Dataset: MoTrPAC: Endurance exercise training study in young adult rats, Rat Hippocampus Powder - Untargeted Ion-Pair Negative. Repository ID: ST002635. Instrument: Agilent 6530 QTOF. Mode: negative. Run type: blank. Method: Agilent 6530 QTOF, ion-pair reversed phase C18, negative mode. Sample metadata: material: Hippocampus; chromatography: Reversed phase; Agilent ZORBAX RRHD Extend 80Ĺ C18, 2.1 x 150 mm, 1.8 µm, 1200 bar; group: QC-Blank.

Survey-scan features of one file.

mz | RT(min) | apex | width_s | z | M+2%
706.879 | 5.32 | 1.0e3 | 14 | - | -
746.895 | 5.32 | 9.8e2 | 35 | - | -
560.890 | 5.32 | 8.7e2 | 11 | - | -
534.928 | 5.32 | 7.4e2 | 21 | - | -
786.914 | 5.32 | 7.0e2 | 7 | - | -
422.997 | 5.34 | 1.1e3 | 33 | - | -
464.918 | 5.34 | 8.7e2 | 8 | - | -
554.881 | 5.34 | 7.6e2 | 7 | - | -
720.807 | 5.34 | 6.7e2 | 13 | - | -
625.874 | 5.36 | 8.8e2 | 19 | - | -
828.894 | 5.36 | 8.7e2 | 11 | - | -
779.846 | 5.36 | 7.6e2 | 8 | - | -
587.936 | 5.36 | 7.4e2 | 13 | - | -
624.880 | 5.36 | 6.8e2 | 23 | - | -
722.881 | 5.37 | 1.1e3 | 32 | - | -
527.924 | 5.37 | 1.1e3 | 30 | - | -
588.913 | 5.37 | 8.4e2 | 7 | - | -
565.895 | 5.39 | 8.1e2 | 7 | - | -
629.924 | 5.39 | 7.8e2 | 18 | - | -
410.937 | 5.39 | 7.4e2 | 11 | - | -
778.832 | 5.39 | 7.3e2 | 9 | - | -
573.968 | 5.41 | 1.3e3 | 27 | - | -
367.914 | 5.41 | 1.1e3 | 30 | - | -
744.926 | 5.41 | 1.0e3 | 37 | - | -
655.966 | 5.41 | 8.6e2 | 8 | - | -
462.925 | 5.42 | 1.2e3 | 35 | - | -
236.971 | 5.42 | 1.1e3 | 25 | - | -
729.900 | 5.42 | 8.6e2 | 17 | - | -
664.893 | 5.46 | 9.2e2 | 17 | - | -
710.921 | 5.46 | 8.0e2 | 6 | - | -
623.886 | 5.46 | 6.8e2 | 6 | - | -
100.934 | 5.46 | 6.7e2 | 7 | - | -
745.866 | 5.47 | 7.4e2 | 9 | - | -
707.864 | 5.47 | 6.7e2 | 4 | - | -
680.892 | 5.49 | 8.5e2 | 13 | - | -
530.925 | 5.49 | 7.4e2 | 5 | - | -
485.888 | 5.51 | 9.1e2 | 12 | - | -
650.922 | 5.51 | 7.7e2 | 6 | - | -
660.857 | 5.51 | 7.3e2 | 5 | - | -
199.851 | 5.52 | 9.2e2 | 23 | - | -
